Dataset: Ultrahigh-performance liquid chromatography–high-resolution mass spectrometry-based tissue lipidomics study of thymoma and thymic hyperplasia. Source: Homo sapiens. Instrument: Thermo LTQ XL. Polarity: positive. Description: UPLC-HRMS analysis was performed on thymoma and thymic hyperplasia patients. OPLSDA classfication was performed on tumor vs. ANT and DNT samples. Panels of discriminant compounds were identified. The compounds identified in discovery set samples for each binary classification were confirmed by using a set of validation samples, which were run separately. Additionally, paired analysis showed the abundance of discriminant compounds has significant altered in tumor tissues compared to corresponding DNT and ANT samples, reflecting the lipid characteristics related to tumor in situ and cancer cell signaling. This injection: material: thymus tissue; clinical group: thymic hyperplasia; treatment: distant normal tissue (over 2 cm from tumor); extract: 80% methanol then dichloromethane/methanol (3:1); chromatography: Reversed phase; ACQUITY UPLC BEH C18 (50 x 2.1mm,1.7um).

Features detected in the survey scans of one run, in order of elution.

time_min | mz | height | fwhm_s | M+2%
0.22 | 115.122 | 8.1e4 | 18 | -
0.44 | 121.122 | 6.9e4 | 7 | -
0.46 | 384.346 | 5.1e4 | 10 | -
0.49 | 314.099 | 3.0e4 | 9 | -
0.51 | 104.111 | 7.2e4 | 4 | -
0.51 | 239.139 | 4.3e4 | 5 | -
0.51 | 321.199 | 3.0e4 | 4 | -
0.51 | 640.269 | 2.1e4 | 7 | -
0.51 | 654.249 | 2.0e4 | 8 | -
0.51 | 642.286 | 1.9e4 | 6 | -
0.51 | 656.265 | 1.8e4 | 9 | -
0.51 | 248.149 | 1.2e4 | 4 | -
0.51 | 161.092 | 1.2e4 | 5 | -
0.51 | 372.140 | 1.1e4 | 7 | -
0.52 | 146.092 | 6.8e4 | 4 | -
0.52 | 120.101 | 5.5e4 | 4 | -
0.52 | 349.182 | 5.4e4 | 5 | -
0.52 | 344.227 | 5.4e4 | 4 | -
0.52 | 160.133 | 5.3e4 | 5 | -
0.52 | 148.003 | 5.1e4 | 5 | -
0.52 | 287.244 | 3.9e4 | 8 | -
0.52 | 393.207 | 3.4e4 | 4 | -
0.52 | 388.252 | 3.4e4 | 5 | -
0.52 | 432.278 | 2.8e4 | 7 | -
0.52 | 430.911 | 2.7e4 | 4 | -
0.52 | 140.068 | 2.5e4 | 6 | -
0.52 | 476.303 | 2.1e4 | 5 | -
0.52 | 122.080 | 1.7e4 | 4 | -
0.52 | 630.286 | 1.7e4 | 9 | -
0.52 | 380.145 | 1.6e4 | 6 | -
0.52 | 125.070 | 1.4e4 | 5 | -
0.52 | 291.069 | 1.4e4 | 5 | -
0.52 | 965.906 | 1.3e4 | 4 | -
0.52 | 344.109 | 9.7e3 | 5 | -
0.54 | 310.912 | 7.4e4 | 4 | -
0.54 | 143.081 | 6.9e4 | 5 | -
0.54 | 358.200 | 6.8e4 | 5 | -
0.54 | 294.938 | 5.0e4 | 4 | -
0.54 | 409.181 | 5.0e4 | 4 | -
0.54 | 446.885 | 4.8e4 | 4 | -
0.54 | 260.027 | 4.6e4 | 5 | -
0.54 | 169.985 | 4.0e4 | 4 | -
0.54 | 269.087 | 3.2e4 | 6 | -
0.54 | 276.000 | 3.1e4 | 5 | -
0.54 | 185.959 | 3.1e4 | 4 | -
0.54 | 198.764 | 2.9e4 | 9 | -
0.54 | 189.123 | 2.3e4 | 5 | -
0.54 | 614.254 | 2.3e4 | 9 | -
0.54 | 616.306 | 2.2e4 | 8 | -
0.54 | 614.292 | 2.0e4 | 8 | -
0.54 | 203.138 | 1.8e4 | 4 | -
0.54 | 156.042 | 1.8e4 | 4 | -
0.54 | 229.155 | 1.6e4 | 5 | -
0.54 | 628.343 | 1.5e4 | 9 | -
0.54 | 636.240 | 1.3e4 | 4 | -
0.54 | 642.223 | 1.2e4 | 4 | -
0.54 | 154.072 | 1.2e4 | 5 | -
0.54 | 648.274 | 1.1e4 | 7 | -
0.54 | 636.274 | 1.0e4 | 4 | -
0.54 | 154.059 | 1.0e4 | 4 | -
0.55 | 365.156 | 8.1e4 | 5 | -
0.55 | 616.270 | 8.0e4 | 8 | -
0.55 | 261.130 | 5.8e4 | 4 | -
0.55 | 620.241 | 5.7e4 | 5 | 28
0.55 | 624.274 | 5.1e4 | 9 | -
0.55 | 182.081 | 4.7e4 | 8 | -
0.55 | 235.180 | 4.6e4 | 4 | -
0.55 | 306.263 | 4.6e4 | 5 | -
0.55 | 624.311 | 3.9e4 | 7 | -
0.55 | 321.130 | 3.8e4 | 5 | -
0.55 | 453.207 | 3.8e4 | 5 | -
0.55 | 326.886 | 3.8e4 | 4 | -
0.55 | 622.260 | 3.5e4 | 10 | -
0.55 | 300.201 | 3.2e4 | 6 | -
0.55 | 340.156 | 3.1e4 | 5 | -
0.55 | 462.858 | 3.1e4 | 4 | -
0.55 | 246.170 | 3.0e4 | 6 | -
0.55 | 176.936 | 3.0e4 | 4 | -
0.55 | 277.104 | 3.0e4 | 7 | -
0.55 | 528.290 | 3.0e4 | 9 | -
0.55 | 296.065 | 2.9e4 | 8 | -
0.55 | 268.180 | 2.9e4 | 4 | -
0.55 | 203.150 | 2.8e4 | 5 | -
0.55 | 658.316 | 2.8e4 | 9 | -
0.55 | 638.255 | 2.7e4 | 6 | -
0.55 | 610.232 | 2.6e4 | 5 | -
0.55 | 624.284 | 2.4e4 | 7 | -
0.55 | 163.977 | 2.4e4 | 5 | -
0.55 | 112.895 | 2.0e4 | 4 | -
0.55 | 497.232 | 1.9e4 | 4 | -
0.55 | 198.761 | 1.8e4 | 14 | -
0.55 | 638.289 | 1.8e4 | 6 | -
0.55 | 133.060 | 1.8e4 | 6 | -
0.55 | 632.265 | 1.7e4 | 11 | -
0.55 | 541.259 | 1.6e4 | 4 | -
0.55 | 586.295 | 1.6e4 | 4 | -
0.55 | 628.243 | 1.5e4 | 4 | -
0.55 | 570.240 | 1.4e4 | 5 | -
0.55 | 432.283 | 1.4e4 | 5 | -
0.55 | 644.337 | 1.3e4 | 8 | -
0.55 | 545.289 | 1.2e4 | 5 | -
0.55 | 256.175 | 1.2e4 | 8 | -
0.55 | 196.958 | 9.4e3 | 8 | -
0.55 | 358.124 | 8.8e3 | 6 | -
0.55 | 216.067 | 8.1e3 | 4 | -
0.57 | 640.306 | 7.8e4 | 7 | -
0.57 | 590.269 | 7.5e4 | 6 | -
0.57 | 600.275 | 6.8e4 | 7 | -
0.57 | 120.065 | 6.6e4 | 6 | -
0.57 | 584.316 | 6.6e4 | 6 | -
0.57 | 254.019 | 6.2e4 | 4 | -
0.57 | 626.290 | 6.1e4 | 6 | -
0.57 | 104.101 | 5.6e4 | 5 | -
0.57 | 564.253 | 4.7e4 | 6 | -
0.57 | 606.264 | 4.3e4 | 7 | -
0.57 | 123.055 | 4.3e4 | 6 | -
0.57 | 608.279 | 4.2e4 | 7 | -
0.57 | 582.300 | 3.7e4 | 8 | -
0.57 | 290.211 | 3.5e4 | 6 | -
0.57 | 412.207 | 3.3e4 | 9 | -
0.57 | 198.052 | 3.2e4 | 9 | -
0.57 | 528.295 | 3.2e4 | 8 | -
0.57 | 105.041 | 3.0e4 | 5 | -
0.57 | 604.246 | 2.8e4 | 4 | -
0.57 | 439.189 | 2.6e4 | 4 | -
0.57 | 606.299 | 2.5e4 | 6 | -
0.57 | 370.161 | 2.5e4 | 9 | -
0.57 | 106.049 | 2.4e4 | 7 | -
0.57 | 542.306 | 2.4e4 | 6 | -
0.57 | 342.130 | 2.3e4 | 9 | -
0.57 | 600.347 | 2.3e4 | 4 | -
0.57 | 572.256 | 2.2e4 | 6 | -
0.57 | 356.145 | 2.1e4 | 11 | -
0.57 | 420.257 | 2.0e4 | 6 | -
0.57 | 217.104 | 2.0e4 | 4 | -
0.57 | 662.287 | 1.9e4 | 4 | -
0.57 | 636.214 | 1.6e4 | 7 | -
0.57 | 596.280 | 1.6e4 | 8 | -
0.57 | 192.910 | 1.5e4 | 4 | -
0.57 | 634.238 | 1.5e4 | 6 | -
0.57 | 335.072 | 1.4e4 | 8 | -
0.57 | 632.315 | 1.3e4 | 7 | -
0.57 | 604.258 | 1.3e4 | 5 | -
0.57 | 596.244 | 1.2e4 | 10 | -
0.57 | 546.242 | 1.1e4 | 4 | -
0.57 | 524.259 | 1.0e4 | 7 | -
0.57 | 604.284 | 1.0e4 | 5 | -
0.57 | 342.154 | 9.7e3 | 4 | -
0.57 | 196.798 | 9.5e3 | 7 | -
0.58 | 133.096 | 8.1e4 | 4 | -
0.58 | 106.950 | 7.4e4 | 5 | -
0.58 | 490.278 | 6.3e4 | 4 | -
0.58 | 409.160 | 5.9e4 | 4 | -
0.58 | 580.249 | 5.9e4 | 6 | -
0.58 | 626.326 | 5.3e4 | 6 | -
0.58 | 568.321 | 5.1e4 | 6 | -
0.58 | 604.225 | 4.7e4 | 6 | -
0.58 | 586.333 | 4.6e4 | 6 | -
0.58 | 598.295 | 4.4e4 | 6 | -
0.58 | 542.270 | 4.1e4 | 7 | -
0.58 | 552.291 | 3.8e4 | 7 | -
0.58 | 584.352 | 3.7e4 | 6 | -
0.58 | 526.274 | 3.6e4 | 7 | -
0.58 | 231.170 | 3.5e4 | 6 | -
0.58 | 630.321 | 3.4e4 | 5 | -
0.58 | 122.924 | 3.3e4 | 4 | -
0.58 | 439.207 | 3.2e4 | 4 | -
0.58 | 602.245 | 2.8e4 | 9 | -
0.58 | 590.305 | 2.8e4 | 8 | -
0.58 | 334.294 | 2.8e4 | 5 | -
0.58 | 612.310 | 2.8e4 | 6 | -
0.58 | 610.295 | 2.7e4 | 10 | -
0.58 | 574.274 | 2.2e4 | 7 | -
0.58 | 423.233 | 2.2e4 | 4 | -
0.58 | 450.268 | 2.2e4 | 6 | -
0.58 | 622.295 | 2.1e4 | 7 | -
0.58 | 626.208 | 2.1e4 | 4 | -
0.58 | 632.253 | 2.0e4 | 4 | -
0.58 | 630.249 | 1.9e4 | 8 | -
0.58 | 541.210 | 1.9e4 | 4 | -
0.58 | 612.274 | 1.8e4 | 11 | -
0.58 | 391.208 | 1.7e4 | 7 | -
0.58 | 606.242 | 1.7e4 | 4 | -
0.58 | 600.312 | 1.7e4 | 6 | -
0.58 | 640.341 | 1.7e4 | 4 | -
0.58 | 544.285 | 1.6e4 | 9 | -
0.58 | 618.240 | 1.5e4 | 5 | -
0.58 | 564.290 | 1.4e4 | 10 | -
0.58 | 576.297 | 1.3e4 | 5 | -
0.58 | 436.251 | 1.3e4 | 5 | -
0.58 | 636.347 | 1.2e4 | 6 | -
0.58 | 702.307 | 1.2e4 | 6 | -
0.58 | 644.301 | 1.2e4 | 6 | -
0.58 | 622.331 | 1.2e4 | 4 | -
0.58 | 130.049 | 1.1e4 | 8 | -
0.60 | 175.119 | 7.1e4 | 6 | -
0.60 | 592.321 | 6.3e4 | 6 | -
0.60 | 147.112 | 4.1e4 | 12 | -
0.60 | 407.182 | 3.9e4 | 4 | -
0.60 | 104.070 | 3.8e4 | 7 | -
0.60 | 580.285 | 2.9e4 | 9 | -
0.60 | 642.321 | 2.6e4 | 7 | -
0.60 | 646.272 | 2.5e4 | 5 | -
0.60 | 439.170 | 2.5e4 | 4 | -
0.60 | 578.305 | 2.4e4 | 6 | -
0.60 | 594.336 | 2.2e4 | 6 | -
0.60 | 158.117 | 2.1e4 | 5 | -
0.60 | 434.272 | 1.7e4 | 5 | -
0.60 | 476.262 | 1.6e4 | 10 | -
0.60 | 624.347 | 1.6e4 | 7 | -
0.60 | 436.289 | 1.6e4 | 6 | -
0.60 | 811.307 | 1.4e4 | 4 | -
0.60 | 656.301 | 1.3e4 | 8 | -
0.60 | 540.291 | 1.1e4 | 9 | -
0.60 | 442.243 | 1.0e4 | 6 | -
0.61 | 532.263 | 5.7e4 | 8 | -
0.61 | 590.281 | 5.6e4 | 4 | 105
0.61 | 418.242 | 4.9e4 | 7 | -
0.61 | 432.248 | 4.8e4 | 10 | -
0.61 | 548.236 | 3.9e4 | 5 | -
0.61 | 576.290 | 3.2e4 | 5 | -
0.61 | 402.247 | 2.4e4 | 7 | -
0.61 | 228.196 | 2.3e4 | 4 | -
0.61 | 585.320 | 2.0e4 | 7 | -
0.61 | 416.263 | 1.7e4 | 9 | -
0.61 | 586.250 | 1.4e4 | 4 | -
0.61 | 198.756 | 1.4e4 | 15 | -
0.61 | 351.215 | 1.3e4 | 9 | -
0.61 | 315.401 | 1.1e4 | 16 | -
0.63 | 384.307 | 7.4e4 | 4 | -
0.63 | 340.281 | 4.7e4 | 4 | -
0.63 | 566.342 | 4.1e4 | 6 | -
0.63 | 388.268 | 3.4e4 | 10 | -
0.63 | 392.182 | 2.5e4 | 4 | -
0.63 | 351.252 | 2.3e4 | 8 | -
0.63 | 572.235 | 1.9e4 | 7 | -
0.63 | 318.287 | 1.9e4 | 6 | -
0.63 | 550.310 | 1.7e4 | 11 | -
0.63 | 412.267 | 1.6e4 | 8 | -
0.63 | 965.910 | 1.6e4 | 8 | -
0.63 | 368.242 | 1.4e4 | 7 | -
0.63 | 318.280 | 1.4e4 | 5 | -
0.63 | 461.282 | 1.4e4 | 21 | -
0.63 | 546.302 | 9.6e3 | 4 | -
0.64 | 274.255 | 7.3e4 | 7 | -
0.64 | 966.530 | 4.8e4 | 4 | -
0.64 | 540.303 | 3.6e4 | 7 | -
0.64 | 406.351 | 3.2e4 | 6 | -
0.64 | 660.443 | 3.1e4 | 4 | -
0.64 | 198.769 | 2.5e4 | 8 | -
0.64 | 661.448 | 2.4e4 | 4 | -
0.64 | 795.055 | 2.1e4 | 16 | -
0.64 | 372.273 | 1.8e4 | 5 | -
0.64 | 156.076 | 1.6e4 | 11 | -
0.64 | 556.285 | 1.6e4 | 9 | -
0.64 | 352.151 | 1.5e4 | 7 | -
0.64 | 542.284 | 1.5e4 | 9 | -
0.64 | 406.355 | 1.1e4 | 6 | -
0.64 | 1142.269 | 1.1e4 | 13 | -
0.64 | 184.169 | 8.3e3 | 8 | -
0.64 | 485.248 | 8.2e3 | 7 | -
0.66 | 732.501 | 6.8e4 | 5 | -
0.66 | 196.883 | 5.2e4 | 6 | -
0.66 | 516.271 | 4.4e4 | 8 | -
0.66 | 418.278 | 3.4e4 | 9 | -
0.66 | 524.295 | 2.9e4 | 6 | -
0.66 | 710.456 | 2.3e4 | 5 | -
0.66 | 851.393 | 2.1e4 | 5 | -
0.66 | 429.294 | 1.9e4 | 15 | -
0.66 | 494.250 | 1.8e4 | 8 | -
0.66 | 108.060 | 1.5e4 | 6 | -
0.66 | 241.478 | 1.3e4 | 6 | -
0.66 | 526.311 | 1.2e4 | 4 | -
0.66 | 621.276 | 8.7e3 | 4 | -
0.67 | 432.224 | 5.2e4 | 6 | -
0.67 | 560.296 | 5.1e4 | 8 | -
0.67 | 275.283 | 4.2e4 | 7 | -
0.67 | 474.259 | 4.1e4 | 6 | -
0.67 | 558.279 | 3.3e4 | 10 | -
0.67 | 273.493 | 3.3e4 | 8 | -
0.67 | 198.766 | 3.1e4 | 13 | -
0.67 | 414.283 | 2.7e4 | 9 | -
0.67 | 555.523 | 2.3e4 | 5 | -
0.67 | 432.272 | 2.3e4 | 4 | -
0.67 | 503.309 | 2.0e4 | 6 | -
0.67 | 410.252 | 1.7e4 | 6 | -
0.67 | 432.205 | 1.7e4 | 5 | -
0.67 | 432.215 | 1.6e4 | 4 | -
0.67 | 433.251 | 1.5e4 | 4 | -
0.67 | 328.247 | 1.3e4 | 8 | -
0.67 | 398.288 | 1.3e4 | 8 | -
0.67 | 478.319 | 1.1e4 | 4 | -
0.67 | 670.316 | 1.0e4 | 4 | -
0.69 | 536.295 | 5.5e4 | 6 | -
0.69 | 578.342 | 5.4e4 | 8 | -
0.69 | 318.306 | 4.5e4 | 8 | -
0.69 | 494.285 | 3.8e4 | 6 | -
0.69 | 370.257 | 3.1e4 | 8 | -
0.69 | 402.283 | 2.9e4 | 8 | -
0.69 | 560.331 | 2.5e4 | 9 | -
0.69 | 244.263 | 2.2e4 | 5 | -
0.69 | 198.772 | 1.7e4 | 11 | -
0.69 | 200.237 | 1.7e4 | 3 | -
0.69 | 618.185 | 1.5e4 | 15 | -
0.69 | 532.268 | 1.4e4 | 5 | -
0.69 | 496.300 | 1.4e4 | 7 | -
0.69 | 415.198 | 1.3e4 | 9 | -
0.69 | 562.347 | 1.2e4 | 7 | -
0.69 | 151.035 | 1.2e4 | 6 | -
0.69 | 196.803 | 1.1e4 | 12 | -
0.69 | 346.258 | 1.0e4 | 4 | -
0.70 | 316.284 | 7.1e4 | 5 | -
0.70 | 580.357 | 4.8e4 | 7 | -
0.70 | 538.348 | 4.7e4 | 7 | -
0.70 | 330.263 | 4.2e4 | 5 | -
0.70 | 196.885 | 4.2e4 | 11 | -
0.70 | 186.221 | 3.6e4 | 4 | -
0.70 | 288.289 | 3.6e4 | 6 | -
0.70 | 488.298 | 2.8e4 | 8 | -
0.70 | 437.174 | 2.4e4 | 6 | -
0.70 | 429.301 | 1.9e4 | 11 | -
0.70 | 556.262 | 1.9e4 | 8 | -
0.70 | 520.299 | 1.8e4 | 4 | -
0.70 | 446.309 | 1.4e4 | 4 | -
0.70 | 439.191 | 1.2e4 | 14 | -
0.70 | 600.422 | 1.2e4 | 4 | -
0.70 | 335.221 | 1.1e4 | 6 | -
0.71 | 518.285 | 6.2e4 | 8 | -
0.71 | 278.247 | 4.7e4 | 5 | -
0.71 | 530.232 | 2.7e4 | 6 | -
0.71 | 421.197 | 2.5e4 | 5 | -
0.71 | 416.299 | 1.9e4 | 9 | -
0.71 | 430.314 | 1.5e4 | 8 | -
0.71 | 186.043 | 1.5e4 | 9 | -
0.71 | 354.262 | 1.3e4 | 8 | -
0.71 | 350.208 | 1.3e4 | 6 | -
0.71 | 405.202 | 1.3e4 | 5 | -
0.71 | 267.196 | 1.1e4 | 4 | -
0.71 | 404.298 | 1.0e4 | 4 | -
0.71 | 538.310 | 1.0e4 | 9 | -
0.73 | 400.268 | 7.2e4 | 9 | -
0.73 | 256.263 | 5.6e4 | 4 | -
0.73 | 357.310 | 2.9e4 | 6 | -
0.73 | 386.288 | 2.7e4 | 5 | -
0.73 | 170.066 | 2.7e4 | 12 | -
0.73 | 174.160 | 2.0e4 | 10 | -
0.73 | 352.247 | 1.6e4 | 6 | -
0.73 | 540.363 | 1.3e4 | 5 | -
0.73 | 708.284 | 1.3e4 | 5 | -
0.73 | 414.319 | 1.2e4 | 5 | -
0.73 | 410.288 | 1.1e4 | 5 | -
0.73 | 904.549 | 9.1e3 | 7 | -
0.73 | 145.170 | 7.6e3 | 7 | -
0.74 | 294.242 | 7.6e4 | 6 | -
0.74 | 384.273 | 5.9e4 | 6 | -
0.74 | 412.304 | 4.4e4 | 5 | -
0.74 | 428.299 | 3.9e4 | 5 | -
0.74 | 220.112 | 2.8e4 | 4 | -
0.74 | 332.119 | 2.2e4 | 5 | -
0.74 | 280.248 | 1.8e4 | 4 | -
0.74 | 339.299 | 1.6e4 | 5 | -
0.74 | 442.314 | 8.6e3 | 5 | -
0.74 | 312.253 | 8.0e3 | 5 | -
0.74 | 100.078 | 6.7e3 | 4 | -
0.76 | 130.158 | 6.5e4 | 6 | -
0.76 | 206.096 | 3.9e4 | 5 | -
0.76 | 275.211 | 3.2e4 | 6 | -
0.76 | 146.165 | 2.3e4 | 8 | -
0.76 | 336.229 | 1.9e4 | 5 | -
0.76 | 550.347 | 1.5e4 | 5 | -
0.76 | 294.206 | 1.4e4 | 4 | -
0.76 | 314.268 | 1.4e4 | 8 | -
0.76 | 115.122 | 1.2e4 | 5 | -
0.76 | 368.279 | 1.0e4 | 6 | -
0.76 | 380.278 | 1.0e4 | 5 | -
0.76 | 532.302 | 8.9e3 | 5 | -
0.76 | 218.138 | 8.8e3 | 4 | -
0.76 | 205.126 | 8.5e3 | 9 | -
0.76 | 358.367 | 7.4e3 | 5 | -
0.76 | 227.164 | 6.6e3 | 5 | -
0.76 | 388.304 | 6.5e3 | 5 | -
0.77 | 352.224 | 7.8e4 | 5 | -
0.77 | 258.279 | 5.6e4 | 5 | -
0.77 | 576.408 | 5.5e4 | 5 | -
0.77 | 372.310 | 4.5e4 | 4 | -
0.77 | 621.301 | 3.7e4 | 5 | -
0.77 | 340.284 | 3.5e4 | 5 | -
0.77 | 620.434 | 2.2e4 | 5 | -
0.77 | 570.279 | 2.1e4 | 5 | -
0.77 | 172.133 | 2.0e4 | 5 | -
0.77 | 314.341 | 1.8e4 | 4 | -
0.77 | 336.250 | 1.8e4 | 5 | -
0.77 | 318.240 | 1.5e4 | 4 | -
0.77 | 356.315 | 1.4e4 | 6 | -
0.77 | 600.275 | 1.2e4 | 7 | -
0.77 | 572.433 | 1.2e4 | 5 | -
0.77 | 328.356 | 1.2e4 | 4 | -
0.77 | 320.255 | 1.1e4 | 4 | -
0.77 | 397.200 | 8.7e3 | 5 | -
0.77 | 380.242 | 8.5e3 | 4 | -
